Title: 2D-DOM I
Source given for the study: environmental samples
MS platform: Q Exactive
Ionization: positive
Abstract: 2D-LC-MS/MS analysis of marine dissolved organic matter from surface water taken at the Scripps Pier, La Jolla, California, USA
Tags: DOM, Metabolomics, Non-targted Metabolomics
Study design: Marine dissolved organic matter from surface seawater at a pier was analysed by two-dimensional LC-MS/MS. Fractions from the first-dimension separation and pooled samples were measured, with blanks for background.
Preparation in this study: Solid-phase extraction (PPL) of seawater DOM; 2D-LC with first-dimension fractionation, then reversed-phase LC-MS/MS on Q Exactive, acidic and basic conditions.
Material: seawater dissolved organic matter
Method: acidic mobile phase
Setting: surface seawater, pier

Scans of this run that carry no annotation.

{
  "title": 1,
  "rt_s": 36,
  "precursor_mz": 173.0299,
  "peak_list": [[97.008,2],[99.004,10],[122.019,60],[132.004,18],[145.035,6],[150.014,100],[173.030,13]]
}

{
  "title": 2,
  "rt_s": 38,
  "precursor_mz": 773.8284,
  "peak_list": [[90.977,100],[91.927,5],[158.964,65],[171.089,7],[226.952,70],[227.955,11],[228.957,16],[232.908,11],[247.100,6]]
}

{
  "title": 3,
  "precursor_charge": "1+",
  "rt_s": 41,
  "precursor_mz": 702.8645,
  "peak_list": [[90.977,40],[158.964,54],[226.952,100],[294.939,4],[362.926,20],[430.914,5]]
}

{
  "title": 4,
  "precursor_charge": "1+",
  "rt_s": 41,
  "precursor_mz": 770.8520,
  "peak_list": [[90.977,34],[158.964,47],[226.952,100],[294.939,3],[362.927,22],[430.914,11]]
}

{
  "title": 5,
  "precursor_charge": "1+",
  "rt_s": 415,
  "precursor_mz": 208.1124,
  "peak_list": [[84.960,100],[102.971,26],[120.981,15],[125.987,18],[134.060,14],[138.991,2],[143.997,51],[162.007,6],[167.013,12],[208.112,33]]
}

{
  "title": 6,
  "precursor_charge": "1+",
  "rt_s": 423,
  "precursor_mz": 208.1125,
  "peak_list": [[84.960,100],[102.971,24],[120.981,14],[125.987,17],[143.997,47],[162.007,6],[167.013,11],[208.112,72]]
}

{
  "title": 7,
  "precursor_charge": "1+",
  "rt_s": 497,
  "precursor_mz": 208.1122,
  "peak_list": [[84.960,100],[102.971,25],[120.981,15],[125.986,17],[143.997,50],[162.007,5],[167.013,11],[208.112,61]]
}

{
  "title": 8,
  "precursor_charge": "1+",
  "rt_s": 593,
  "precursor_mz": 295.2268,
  "peak_list": [[81.071,20],[83.086,11],[90.977,12],[93.071,11],[95.086,22],[97.065,9],[107.086,20],[109.065,9],[109.102,14],[111.081,9],[119.086,11],[121.102,15],[123.081,11],[123.117,9],[133.101,10],[135.117,15],[137.060,8],[137.097,13],[147.117,6],[161.096,11],[165.091,31],[175.148,9],[193.123,13],[249.185,10],[267.232,11],[277.180,10],[277.217,33],[295.225,100]]
}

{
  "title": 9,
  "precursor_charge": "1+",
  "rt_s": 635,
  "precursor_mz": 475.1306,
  "peak_list": [[91.058,32],[93.037,4],[114.073,4],[119.089,5],[134.016,4],[149.045,5],[167.055,18],[211.028,28],[223.064,47],[225.043,100],[227.022,89],[229.001,12],[247.013,5],[250.038,7],[251.095,90],[252.899,4],[253.074,5],[330.360,3],[342.997,12],[345.014,6],[359.028,33],[387.061,14],[433.127,4],[457.118,15]]
}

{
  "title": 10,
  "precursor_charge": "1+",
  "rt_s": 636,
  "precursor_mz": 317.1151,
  "peak_list": [[80.949,48],[81.071,72],[95.086,69],[107.086,44],[109.102,52],[123.117,67],[133.102,46],[175.058,100],[189.073,47],[215.090,57],[229.106,51],[276.232,68],[299.203,69]]
}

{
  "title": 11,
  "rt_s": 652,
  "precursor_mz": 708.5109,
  "peak_list": [[91.058,12],[167.056,4],[223.064,3],[225.043,4],[239.096,2],[285.009,3],[299.062,4],[327.079,12],[344.976,3],[346.977,4],[355.069,4],[357.067,3],[361.027,4],[383.142,29],[416.040,2],[417.036,7],[420.993,4],[439.203,58],[491.056,3],[495.266,100],[551.328,56],[553.569,2],[607.392,56],[663.453,40]]
}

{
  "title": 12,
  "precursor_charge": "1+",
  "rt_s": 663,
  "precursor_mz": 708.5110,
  "peak_list": [[327.077,11],[383.141,27],[439.203,51],[495.266,100],[551.329,52],[607.391,61],[663.454,39]]
}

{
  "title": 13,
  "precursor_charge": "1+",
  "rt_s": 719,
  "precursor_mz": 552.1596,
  "peak_list": [[91.058,18],[96.997,3],[105.074,9],[114.074,4],[140.157,3],[167.056,10],[175.954,3],[211.027,6],[223.064,66],[225.043,44],[227.021,15],[239.059,20],[268.978,9],[281.052,6],[283.030,30],[285.011,8],[285.046,11],[295.067,100],[297.082,15],[299.028,4],[299.062,87],[313.077,22],[369.086,75],[385.375,4],[433.010,4],[438.663,3],[517.120,7]]
}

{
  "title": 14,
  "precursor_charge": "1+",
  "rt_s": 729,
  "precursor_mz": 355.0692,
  "peak_list": [[91.058,100],[114.074,19],[268.978,27],[285.009,93],[303.021,27],[355.070,90]]
}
